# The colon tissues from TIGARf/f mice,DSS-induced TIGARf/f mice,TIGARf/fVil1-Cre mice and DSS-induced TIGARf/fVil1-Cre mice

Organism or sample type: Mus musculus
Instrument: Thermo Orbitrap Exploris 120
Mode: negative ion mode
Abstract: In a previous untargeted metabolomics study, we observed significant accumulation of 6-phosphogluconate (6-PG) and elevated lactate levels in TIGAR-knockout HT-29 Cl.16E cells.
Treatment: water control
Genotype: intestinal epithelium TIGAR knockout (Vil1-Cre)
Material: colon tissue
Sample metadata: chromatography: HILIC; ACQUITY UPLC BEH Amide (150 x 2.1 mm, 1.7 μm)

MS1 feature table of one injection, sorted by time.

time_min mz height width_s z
1.35 711.496 2.9e5 1 -
1.35 242.101 2.9e5 1 -
1.35 255.100 2.6e5 1 -
1.35 333.085 2.0e5 1 -
1.35 417.322 1.9e5 12 -
1.35 179.035 5.1e5 6 -
1.35 234.117 3.7e5 1 -
1.35 414.269 2.6e5 1 -
1.35 255.197 2.0e5 1 -
1.35 261.128 1.9e5 1 -
1.35 963.479 1.5e5 3 -
1.35 229.062 1.4e5 3 -
1.35 952.491 1.4e5 3 -
1.36 209.990 8.2e5 1 -
1.36 412.253 7.5e5 2 1
1.36 432.221 6.9e5 2 1
1.36 923.507 4.7e5 3 1
1.36 685.481 4.0e5 1 -
1.36 96.503 2.3e5 3 -
1.36 514.350 1.8e5 3 -
1.36 96.616 1.5e5 3 -
1.36 96.279 7.9e5 3 -
1.36 134.895 7.8e5 3 -
1.36 93.501 4.6e5 3 -
1.36 160.041 4.4e5 3 -
1.36 276.051 4.0e5 3 -
1.36 235.170 3.8e5 1 -
1.36 169.123 3.7e5 2 -
1.36 470.323 3.7e5 3 -
1.36 93.725 3.6e5 2 -
1.36 950.473 3.4e5 3 -
1.36 160.991 3.0e5 1 -
1.36 252.124 2.5e5 1 -
1.36 927.534 2.3e5 2 -
1.36 93.613 2.3e5 3 -
1.36 1029.508 2.3e5 3 -
1.36 442.292 2.1e5 4 -
1.36 93.836 2.0e5 2 -
1.36 93.949 1.5e5 2 -
1.36 899.505 9.5e5 2 1
1.36 90.834 8.4e5 2 -
1.36 176.035 8.1e5 3 -
1.36 901.520 7.4e5 2 1
1.36 839.485 6.9e5 3 1
1.36 789.507 6.7e5 5 -
1.36 91.058 5.9e5 2 -
1.36 925.520 4.8e5 3 1
1.36 765.508 4.6e5 5 -
1.36 267.124 4.4e5 2 -
1.36 234.041 4.1e5 4 -
1.36 90.946 3.9e5 2 -
1.36 353.230 3.4e5 4 -
1.36 91.170 3.1e5 2 -
1.36 241.181 3.0e5 5 -
1.36 379.246 2.2e5 5 -
1.36 260.057 2.0e5 3 -
1.36 805.502 1.8e5 2 1
1.36 561.488 1.6e5 1 -
1.36 496.247 1.6e5 1 -
1.36 566.443 1.3e5 1 -
1.37 235.137 8.8e5 2 -
1.37 360.221 5.9e5 1 -
1.37 559.473 5.0e5 2 1
1.37 119.976 4.7e5 4 -
1.37 281.212 4.1e5 2 -
1.37 203.087 4.0e5 3 -
1.37 220.101 4.0e5 1 -
1.37 505.208 3.9e5 2 1
1.37 88.168 3.6e5 2 -
1.37 549.379 3.3e5 2 -
1.37 461.376 2.6e5 2 -
1.37 274.112 2.1e5 1 -
1.37 88.392 1.8e5 2 -
1.37 88.279 1.8e5 1 -
1.37 904.492 1.5e5 2 -
1.37 188.039 1.1e6 1 -
1.37 557.458 8.5e5 2 1
1.37 538.411 4.9e5 1 -
1.37 875.505 4.5e5 2 1
1.37 250.076 4.2e5 1 -
1.37 490.358 3.6e5 1 -
1.37 248.166 3.2e5 1 -
1.37 877.520 3.1e5 2 1
1.37 227.165 2.9e5 4 -
1.37 166.015 2.8e5 4 -
1.37 165.031 2.6e5 3 -
1.37 851.506 2.6e5 1 1
1.37 447.361 2.3e5 2 -
1.37 181.160 2.2e5 1 -
1.37 765.469 1.7e5 1 -
1.37 508.182 1.6e5 1 -
1.37 555.442 1.6e5 2 -
1.37 317.140 1.4e5 15 -
1.37 897.489 1.4e5 1 -
1.37 381.231 1.4e5 12 -
1.38 767.485 1.1e6 2 1
1.38 333.207 8.4e5 1 -
1.38 225.111 8.3e5 1 -
1.38 213.150 7.4e5 2 -
1.38 743.486 7.3e5 1 1
